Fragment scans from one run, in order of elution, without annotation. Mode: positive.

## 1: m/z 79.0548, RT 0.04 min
79.055=100|53.039=34|77.039=8|51.024=7|50.016=1

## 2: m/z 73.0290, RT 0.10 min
55.055=100|73.029=79|55.019=5|53.039=4|58.042=4

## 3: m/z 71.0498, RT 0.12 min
71.050=100|53.039=20|53.003=3|67.885=2|53.770=2|52.910=2

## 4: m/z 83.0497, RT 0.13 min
55.055=100|83.050=44|53.039=5

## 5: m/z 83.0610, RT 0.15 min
55.055=100|83.061=13|53.039=5

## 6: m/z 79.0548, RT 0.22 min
56.965=100|74.938=34|57.936=33|79.055=32|67.510=21|72.938=20|76.516=13|53.039=9|73.938=8|58.505=7|71.071=4|77.014=3|63.998=2|60.045=2

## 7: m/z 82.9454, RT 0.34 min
82.945=100|55.055=11|71.030=1|55.019=1

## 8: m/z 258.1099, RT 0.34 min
104.107=100|258.110=28|125.000=23|86.097=18|184.073=11|60.081=8|98.985=2

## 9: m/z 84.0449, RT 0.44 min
84.045=100|56.050=22

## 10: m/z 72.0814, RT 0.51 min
72.081=100|55.055=88|57.058=23|55.019=7|56.050=5|53.039=4

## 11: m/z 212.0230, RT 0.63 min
189.007=100|207.018=32|170.996=30|142.982=29|193.930=21|56.965=21|188.925=18|116.966=17|170.914=11|127.007=7|170.976=6|147.945=5|145.017=5|187.917=4|70.066=4|129.934=4|55.935=2|80.945=2|212.023=2|69.034=2|128.986=2

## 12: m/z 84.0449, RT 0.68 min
84.045=100|56.050=21

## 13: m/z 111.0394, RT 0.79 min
88.005=100|97.010=60|56.966=5|83.061=4|106.015=4|78.999=3|77.013=3|87.005=3|94.029=2

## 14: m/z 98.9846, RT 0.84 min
98.985=100|87.004=26|88.005=6|97.010=4|72.938=4|77.999=3|96.010=3|90.948=2|56.965=2|71.050=2|71.061=1|57.935=1|81.070=1

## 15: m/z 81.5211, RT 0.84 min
56.966=100|79.055=8|79.018=4

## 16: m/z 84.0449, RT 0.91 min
84.045=100|56.050=21

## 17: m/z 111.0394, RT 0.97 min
88.005=100|97.010=58|106.015=5|83.061=5|56.966=4|78.999=3|77.013=3|86.019=3|87.005=2|55.055=2

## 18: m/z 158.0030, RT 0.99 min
125.003=100|97.008=69|106.992=65|78.998=24|112.076=5|111.969=4|148.018=3|130.008=2|158.003=2|75.936=2

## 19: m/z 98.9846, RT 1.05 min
98.985=100|87.005=34|88.005=10|72.938=6|77.999=5|96.010=4|97.010=3|90.948=3|56.966=2|71.050=2|57.936=1

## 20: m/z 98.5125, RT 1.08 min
87.005=100|56.966=28|72.938=14|96.010=12|77.999=12|90.948=8|70.066=4|71.050=3

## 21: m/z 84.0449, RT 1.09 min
84.045=100|56.050=18

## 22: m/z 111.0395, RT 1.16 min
88.005=100|97.010=62|77.013=5|87.004=4|83.061=4|78.999=4|56.966=3|106.015=3|55.055=3|83.050=2|94.029=2

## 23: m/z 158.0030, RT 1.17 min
125.003=100|97.008=68|106.992=63|78.998=26|111.969=4|112.076=3|130.008=3|148.018=2|60.987=2

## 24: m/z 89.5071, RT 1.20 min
87.005=100|72.938=28|77.999=15|72.081=13|55.935=5|72.045=2|71.930=2|74.998=2

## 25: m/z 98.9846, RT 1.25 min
98.985=100|87.005=42|88.005=12|72.938=6|97.010=5|96.010=5|77.999=5|90.948=4|56.965=3|71.050=3|57.936=2|71.061=1

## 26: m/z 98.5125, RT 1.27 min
87.005=100|56.966=34|77.999=13|72.938=13|96.010=12|90.948=8|70.066=5|71.050=3

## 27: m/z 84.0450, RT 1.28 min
84.045=100|56.050=20|72.029=1

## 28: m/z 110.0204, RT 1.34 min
87.005=100|77.999=13|96.010=12|72.938=4|82.066=2|90.948=2

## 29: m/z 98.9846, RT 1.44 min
98.985=100|87.005=36|88.005=12|77.999=6|97.010=6|72.938=6|90.948=4|96.010=3|56.965=3|71.050=2|71.061=1|57.936=1

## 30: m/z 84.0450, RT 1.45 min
84.045=100|56.050=19

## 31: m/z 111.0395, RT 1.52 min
88.005=100|97.010=59|83.061=5|56.966=5|106.015=3|77.013=3|87.005=3|79.000=2|55.055=2|94.029=2

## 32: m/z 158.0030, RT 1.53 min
125.003=100|97.008=66|106.992=66|78.998=25|111.969=4|83.050=3|75.936=3|112.076=2|148.018=2|158.003=2|60.987=2|130.008=2

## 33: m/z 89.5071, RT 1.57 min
87.005=100|72.938=28|72.081=16|77.999=15|55.935=5|72.045=3|74.998=2

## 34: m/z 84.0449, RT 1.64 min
84.045=100|56.050=20|72.029=1

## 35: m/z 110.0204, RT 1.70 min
87.004=100|96.010=14|77.999=12|72.938=4|90.948=3|82.066=2

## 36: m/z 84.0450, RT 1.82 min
84.045=100|56.050=19|72.028=1

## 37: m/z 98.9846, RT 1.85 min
98.985=100|87.005=41|88.005=15|97.010=9|77.999=6|72.938=6|96.010=5|90.948=4|56.966=3|71.050=2|57.936=1|81.071=1

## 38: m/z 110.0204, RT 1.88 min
87.005=100|96.010=14|77.999=10|72.938=4|82.066=3|90.948=2

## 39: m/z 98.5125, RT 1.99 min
87.005=100|56.966=42|77.999=12|96.010=12|72.938=12|90.948=8|70.066=5|71.050=3|55.935=2

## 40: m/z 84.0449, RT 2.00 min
84.045=100|56.050=19|72.028=1

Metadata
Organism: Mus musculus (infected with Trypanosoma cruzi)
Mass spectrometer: Q Exactive
Health: acute Chagas disease
Treatment: untreated
Material: blood plasma
Method: polar C18, positive mode, Q Exactive
Extract: methanol (100%)
Latitude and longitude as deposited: 35.19 N, 97.44 W
Study: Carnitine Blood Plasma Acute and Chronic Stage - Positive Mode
